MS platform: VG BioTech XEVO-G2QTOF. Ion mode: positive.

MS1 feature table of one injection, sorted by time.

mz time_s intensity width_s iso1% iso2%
112.952 816 1.1e2 2 - -
96.960 816 1.7e2 2 - -
263.866 816 1.7e2 6 - -
145.958 816 1.4e2 5 - -
154.988 816 1.4e2 4 - -
131.931 816 1.0e2 4 - -
97.969 817 3.4e2 5 - -
156.967 817 2.2e2 6 - -
99.969 817 1.1e2 4 - -
117.934 819 2.8e2 5 - -
172.980 819 1.9e2 3 - -
149.936 819 1.2e2 4 - -
183.963 819 1.1e2 7 - -
161.968 819 2.1e2 2 - -
169.976 819 1.6e2 4 - -
100.931 819 1.2e2 3 - -
107.953 820 2.3e2 6 - -
96.962 820 1.3e2 2 - -
116.947 820 1.3e2 7 - -
186.982 820 1.4e2 5 - -
180.991 821 1.2e2 6 - -
183.985 821 1.1e2 3 - -
276.899 821 1.0e2 3 - -
156.960 821 1.7e2 3 - -
264.874 821 1.2e2 5 - -
183.990 821 1.0e2 5 - -
184.961 821 1.4e2 2 - -
128.954 821 4.0e2 2 12 -
241.886 821 2.3e2 2 - -
193.926 821 1.2e2 8 - -
187.965 822 2.4e2 6 - -
172.982 822 1.0e2 3 - -
153.130 822 1.0e2 2 - -
140.996 822 1.8e2 2 - -
131.971 822 1.1e2 4 - -
96.960 823 1.7e2 3 - -
163.966 823 1.2e2 3 - -
241.881 823 2.1e2 3 - -
154.967 824 1.7e2 7 - -
186.985 824 1.2e2 4 - -
139.986 824 1.1e2 3 - -
140.993 825 1.3e2 1 - -
182.958 825 1.5e2 3 - -
156.971 825 1.1e2 4 - -
235.871 825 1.2e2 4 - -
139.990 825 1.0e2 5 - -
107.949 826 2.8e2 3 - -
142.965 826 2.0e2 3 - -
145.932 826 2.4e2 7 - -
171.991 826 1.6e2 4 - -
164.954 826 1.5e2 4 - -
169.968 828 1.3e2 3 - -
164.949 828 2.7e2 13 - -
116.946 828 2.3e2 4 - -
183.987 828 1.0e2 4 - -
186.984 829 1.7e2 4 - -
97.971 829 2.0e2 4 - -
154.993 830 1.2e2 1 - -
97.968 831 3.7e2 15 - -
99.080 831 1.2e2 1 - -
145.954 831 2.1e2 5 - -
258.887 831 1.6e2 3 - -
154.987 831 1.1e2 4 - -
161.963 832 1.1e2 4 - -
107.949 832 2.1e2 4 - -
117.932 832 1.8e2 6 - -
128.945 832 1.6e2 3 - -
154.966 833 1.9e2 3 - -
154.969 833 1.4e2 6 - -
187.966 833 2.2e2 10 - -
131.969 833 1.6e2 3 - -
163.969 833 1.1e2 2 - -
156.964 834 1.6e2 2 - -
145.956 834 1.6e2 5 - -
241.885 834 1.6e2 4 - -
186.978 834 1.3e2 4 - -
183.987 834 1.1e2 7 - -
200.973 834 1.0e2 6 - -
180.992 834 1.1e2 3 - -
258.881 835 2.2e2 4 - -
154.993 835 1.1e2 4 - -
149.931 837 1.1e2 5 - -
164.946 837 2.9e2 6 - -
156.969 837 1.7e2 4 - -
107.952 837 2.6e2 4 - -
159.962 837 2.5e2 4 - -
171.993 837 1.0e2 8 - -
287.887 838 1.2e2 2 - -
172.954 838 1.0e2 1 - -
148.977 838 1.0e2 2 - -
154.966 838 1.3e2 4 - -
241.881 839 1.7e2 4 - -
157.973 839 1.3e2 2 - -
258.889 839 1.4e2 2 - -
263.867 839 1.4e2 2 - -
172.980 839 1.2e2 2 - -
186.983 839 1.5e2 7 - -
223.067 839 1.1e2 3 - -
160.966 839 1.1e2 2 - -
246.862 839 1.0e2 2 - -
